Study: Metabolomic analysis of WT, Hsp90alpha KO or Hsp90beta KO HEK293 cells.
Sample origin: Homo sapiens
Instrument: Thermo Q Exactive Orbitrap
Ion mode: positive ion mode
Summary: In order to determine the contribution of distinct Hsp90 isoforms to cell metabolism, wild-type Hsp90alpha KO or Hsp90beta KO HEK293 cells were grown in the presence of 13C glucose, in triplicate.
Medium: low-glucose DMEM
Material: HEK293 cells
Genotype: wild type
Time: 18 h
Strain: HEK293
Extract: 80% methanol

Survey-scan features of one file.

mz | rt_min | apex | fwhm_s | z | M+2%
168.065 | 12.22 | 6.9e5 | 11 | 1 | -
143.072 | 12.22 | 4.0e5 | 10 | - | -
191.066 | 12.28 | 1.2e6 | 14 | 1 | 2
248.087 | 12.28 | 4.3e5 | 16 | 1 | -
196.961 | 12.30 | 5.8e5 | 21 | - | -
140.011 | 12.32 | 4.4e5 | 23 | - | -
146.027 | 12.36 | 4.7e5 | 16 | - | -
192.032 | 12.38 | 3.4e6 | 17 | 1 | 5
195.042 | 12.38 | 1.2e6 | 17 | 1 | 5
336.894 | 12.38 | 4.0e5 | 27 | - | -
416.860 | 12.40 | 1.2e6 | 29 | 1 | 3
324.059 | 12.40 | 7.5e5 | 13 | 1 | 10
433.887 | 12.40 | 5.8e5 | 33 | 1 | -
102.128 | 12.42 | 6.0e6 | 22 | - | -
291.130 | 12.55 | 5.0e5 | 15 | 1 | 10
438.842 | 12.59 | 5.6e5 | 36 | 1 | -
410.122 | 12.59 | 4.7e5 | 14 | 1 | -
102.128 | 12.61 | 5.7e6 | 5 | - | -
243.074 | 12.65 | 1.0e6 | 29 | 1 | -
316.133 | 12.90 | 1.1e7 | 16 | 1 | 13
310.113 | 12.90 | 4.9e6 | 15 | 1 | 13
298.123 | 12.90 | 6.4e5 | 14 | 1 | 10
315.130 | 12.90 | 6.3e5 | 16 | - | -
186.016 | 12.92 | 1.4e6 | 14 | 1 | -
338.115 | 12.92 | 7.5e5 | 12 | 1 | 12
102.128 | 13.09 | 5.5e6 | 24 | - | -
529.986 | 13.13 | 5.0e5 | 31 | 1 | 11
590.108 | 13.21 | 5.1e5 | 17 | 1 | -
512.016 | 13.21 | 3.8e5 | 20 | - | -
181.028 | 13.23 | 9.9e5 | 24 | 1 | -
222.055 | 13.23 | 6.3e5 | 22 | - | -
525.029 | 13.23 | 5.9e5 | 21 | - | -
513.019 | 13.25 | 2.3e6 | 20 | 1 | 5
508.003 | 13.27 | 1.0e7 | 21 | 1 | 10
511.013 | 13.27 | 7.6e5 | 20 | - | -
570.998 | 13.27 | 4.0e5 | 19 | 1 | 14
136.062 | 13.29 | 1.3e6 | 29 | 1 | -
422.035 | 13.44 | 2.0e6 | 16 | 1 | -
405.009 | 13.44 | 9.7e5 | 19 | 1 | 28
410.026 | 13.44 | 8.1e5 | 19 | 1 | 6
427.052 | 13.46 | 1.7e6 | 16 | 1 | 6
424.042 | 13.46 | 6.3e5 | 16 | - | -
425.046 | 13.46 | 5.1e5 | 16 | - | -
277.103 | 13.46 | 4.1e5 | 15 | 1 | 8
102.128 | 13.48 | 5.8e6 | 9 | - | -
340.081 | 13.50 | 8.9e5 | 20 | 1 | 5
83.060 | 13.69 | 1.5e6 | 75 | - | -
404.025 | 13.69 | 1.4e6 | 16 | 1 | 11
409.042 | 13.69 | 4.4e5 | 17 | 1 | 6
613.159 | 13.73 | 1.1e7 | 16 | 1 | 10
102.128 | 13.79 | 5.9e6 | 8 | - | -
635.140 | 13.83 | 7.9e5 | 25 | 1 | 12
248.076 | 13.90 | 1.0e6 | 21 | 1 | 12
277.103 | 14.00 | 7.4e5 | 13 | 1 | 9
305.098 | 14.03 | 4.7e6 | 13 | 1 | 2
327.079 | 14.03 | 1.8e6 | 14 | 1 | 3
631.170 | 14.03 | 5.3e5 | 10 | 1 | 8
116.071 | 14.09 | 5.0e5 | 28 | 1 | -
133.097 | 14.11 | 1.6e6 | 18 | 1 | -
263.087 | 14.17 | 2.6e6 | 13 | 1 | 4
285.069 | 14.17 | 6.4e5 | 10 | 1 | 4
245.077 | 14.17 | 6.4e5 | 13 | 1 | 4
102.128 | 14.22 | 6.6e6 | 27 | - | -
271.053 | 14.26 | 4.1e5 | 12 | 1 | -
249.071 | 14.28 | 1.7e6 | 14 | 1 | 2
102.128 | 14.34 | 6.3e6 | 22 | - | -
74.096 | 14.34 | 8.3e5 | 155 | - | -
444.031 | 14.37 | 6.3e5 | 20 | 1 | 19
502.002 | 14.45 | 1.7e6 | 19 | 1 | 29
507.019 | 14.45 | 1.4e6 | 20 | 1 | 8
484.975 | 14.45 | 8.0e5 | 20 | 1 | 29
505.012 | 14.45 | 4.3e5 | 20 | 1 | -
489.992 | 14.47 | 6.5e5 | 20 | 1 | 7
483.991 | 14.66 | 1.1e6 | 21 | 1 | 13
147.113 | 15.22 | 2.9e7 | 19 | 1 | -
130.086 | 15.22 | 1.1e7 | 19 | 1 | -
129.102 | 15.22 | 7.1e5 | 22 | - | -
103.131 | 15.22 | 4.5e5 | 6 | - | -
84.081 | 15.22 | 4.3e5 | 20 | 1 | -
148.116 | 15.24 | 2.1e6 | 19 | 1 | -
169.095 | 15.24 | 9.1e5 | 27 | 1 | -
424.101 | 15.26 | 6.5e5 | 16 | 1 | 9
102.128 | 15.28 | 6.6e6 | 5 | - | -
102.128 | 15.32 | 6.9e6 | 11 | - | -
118.086 | 15.45 | 5.4e5 | 137 | - | -
523.997 | 15.49 | 5.9e5 | 19 | 1 | 20
83.060 | 15.56 | 1.2e6 | 90 | - | -
158.092 | 15.60 | 3.8e5 | 11 | - | -
102.128 | 15.62 | 7.6e6 | 22 | - | -
175.119 | 15.64 | 3.8e7 | 23 | 1 | -
176.116 | 15.64 | 5.6e5 | 22 | 1 | -
197.101 | 15.66 | 1.1e6 | 23 | 1 | -
295.077 | 15.68 | 4.0e5 | 23 | 1 | -
163.133 | 15.75 | 2.2e6 | 400 | - | -
250.038 | 15.96 | 1.0e6 | 18 | 1 | 11
102.128 | 16.11 | 8.0e6 | 10 | - | -
122.096 | 16.11 | 4.7e5 | 388 | - | -
108.081 | 16.13 | 1.3e6 | 330 | - | -
102.128 | 16.35 | 7.9e6 | 47 | - | -
142.948 | 16.64 | 7.9e5 | 59 | - | -
